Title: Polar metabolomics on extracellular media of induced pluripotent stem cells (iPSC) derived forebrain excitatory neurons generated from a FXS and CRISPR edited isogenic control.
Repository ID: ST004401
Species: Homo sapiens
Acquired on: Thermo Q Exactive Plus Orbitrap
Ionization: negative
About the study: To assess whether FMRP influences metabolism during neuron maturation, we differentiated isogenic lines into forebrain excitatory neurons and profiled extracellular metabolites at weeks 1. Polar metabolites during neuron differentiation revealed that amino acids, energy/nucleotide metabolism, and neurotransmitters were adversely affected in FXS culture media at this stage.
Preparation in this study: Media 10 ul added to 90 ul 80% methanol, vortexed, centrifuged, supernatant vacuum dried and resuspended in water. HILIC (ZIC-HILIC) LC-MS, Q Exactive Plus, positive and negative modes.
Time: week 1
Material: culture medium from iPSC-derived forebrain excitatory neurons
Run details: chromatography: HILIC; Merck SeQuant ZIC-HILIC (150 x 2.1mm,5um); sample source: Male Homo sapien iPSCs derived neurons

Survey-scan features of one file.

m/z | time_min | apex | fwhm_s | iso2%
253.121 | 6.57 | 4.9e4 | 4 | -
189.089 | 6.57 | 4.7e4 | 7 | -
256.096 | 6.57 | 4.6e4 | 4 | -
232.120 | 6.57 | 4.5e4 | 4 | -
238.085 | 6.57 | 4.4e4 | 13 | -
221.067 | 6.57 | 4.4e4 | 4 | -
192.077 | 6.57 | 4.2e4 | 16 | -
195.067 | 6.57 | 4.2e4 | 7 | -
280.096 | 6.57 | 4.1e4 | 4 | -
254.116 | 6.57 | 4.1e4 | 11 | -
234.099 | 6.57 | 4.0e4 | 9 | -
233.104 | 6.57 | 3.9e4 | 6 | -
245.079 | 6.57 | 3.5e4 | 4 | -
231.052 | 6.57 | 3.3e4 | 6 | -
241.109 | 6.57 | 3.2e4 | 4 | -
271.132 | 6.57 | 3.1e4 | 4 | -
325.185 | 6.60 | 1.2e5 | 70 | -
156.063 | 6.60 | 1.2e5 | 11 | -
193.072 | 6.60 | 9.4e4 | 59 | -
174.061 | 6.60 | 8.2e4 | 14 | -
215.056 | 6.60 | 7.8e4 | 23 | -
187.097 | 6.60 | 7.2e4 | 29 | -
218.068 | 6.60 | 6.2e4 | 52 | -
208.934 | 6.60 | 6.1e4 | 13 | -
240.871 | 6.60 | 6.0e4 | 28 | -
201.049 | 6.60 | 5.9e4 | 14 | -
238.870 | 6.60 | 5.6e4 | 6 | -
234.036 | 6.60 | 5.0e4 | 14 | -
119.975 | 6.60 | 4.7e4 | 7 | -
124.970 | 6.60 | 4.5e4 | 6 | -
327.160 | 6.60 | 3.8e4 | 14 | -
234.872 | 6.60 | 3.7e4 | 6 | -
279.100 | 6.60 | 3.5e4 | 6 | -
243.088 | 6.60 | 3.4e4 | 43 | -
235.121 | 6.60 | 2.3e5 | 75 | -
289.071 | 6.62 | 7.9e4 | 10 | 47
339.200 | 6.62 | 7.7e4 | 66 | -
149.035 | 6.62 | 6.9e4 | 57 | -
190.062 | 6.62 | 6.2e4 | 43 | -
134.054 | 6.62 | 5.2e4 | 7 | -
231.107 | 6.62 | 4.8e4 | 17 | -
276.109 | 6.62 | 3.9e4 | 17 | -
403.102 | 6.62 | 3.7e4 | 14 | -
220.083 | 6.63 | 1.1e5 | 19 | -
117.068 | 6.65 | 2.7e5 | 16 | -
121.087 | 6.65 | 2.2e5 | 17 | -
135.067 | 6.65 | 1.3e5 | 66 | -
203.093 | 6.65 | 1.2e5 | 40 | -
213.078 | 6.65 | 9.2e4 | 50 | -
212.057 | 6.65 | 7.2e4 | 20 | -
118.003 | 6.65 | 6.8e4 | 45 | -
246.990 | 6.65 | 6.5e4 | 15 | -
149.082 | 6.65 | 5.7e4 | 10 | -
141.066 | 6.65 | 5.6e4 | 13 | -
214.109 | 6.65 | 5.6e4 | 10 | -
346.058 | 6.65 | 5.3e4 | 9 | -
164.065 | 6.65 | 4.9e4 | 30 | -
119.035 | 6.65 | 4.1e4 | 11 | -
174.041 | 6.65 | 4.1e4 | 7 | -
97.162 | 6.65 | 3.1e4 | 7 | -
116.110 | 6.67 | 2.1e5 | 13 | -
115.058 | 6.67 | 1.5e5 | 6 | -
132.867 | 6.67 | 6.9e4 | 23 | -
104.024 | 6.67 | 6.5e4 | 13 | -
273.076 | 6.67 | 3.9e4 | 4 | -
103.039 | 6.67 | 3.5e4 | 6 | -
168.077 | 6.67 | 3.0e4 | 7 | -
253.117 | 6.67 | 4.9e4 | 7 | -
194.043 | 6.69 | 1.9e5 | 17 | -
116.083 | 6.69 | 1.7e5 | 6 | -
116.077 | 6.69 | 1.3e5 | 16 | -
116.079 | 6.69 | 9.3e4 | 16 | -
220.146 | 6.69 | 3.1e4 | 7 | -
116.059 | 6.72 | 1.5e5 | 7 | -
245.992 | 6.72 | 6.0e4 | 15 | -
345.060 | 6.72 | 3.5e4 | 11 | -
112.050 | 6.72 | 3.1e4 | 7 | -
117.019 | 6.74 | 1.0e5 | 7 | -
260.013 | 6.74 | 5.7e4 | 9 | -
281.151 | 6.74 | 5.1e4 | 69 | -
162.055 | 6.74 | 4.2e4 | 13 | -
187.081 | 6.74 | 3.7e4 | 9 | -
207.088 | 6.74 | 3.6e4 | 6 | -
100.003 | 6.74 | 3.2e4 | 9 | -
96.976 | 6.77 | 1.1e5 | 65 | -
344.042 | 6.77 | 8.4e4 | 10 | -
192.066 | 6.77 | 5.7e4 | 26 | -
235.134 | 6.77 | 4.9e4 | 29 | -
190.062 | 6.77 | 4.4e4 | 7 | -
124.006 | 6.77 | 3.3e4 | 9 | -
362.086 | 6.77 | 6.6e4 | 14 | -
328.102 | 6.77 | 5.3e4 | 17 | -
325.144 | 6.77 | 3.6e4 | 11 | -
251.101 | 6.79 | 1.4e5 | 9 | -
140.985 | 6.79 | 1.1e5 | 27 | -
142.086 | 6.79 | 9.5e4 | 56 | -
132.029 | 6.79 | 8.8e4 | 14 | -
139.006 | 6.79 | 8.8e4 | 36 | -
79.956 | 6.79 | 7.6e4 | 7 | -
78.966 | 6.79 | 4.8e4 | 14 | -
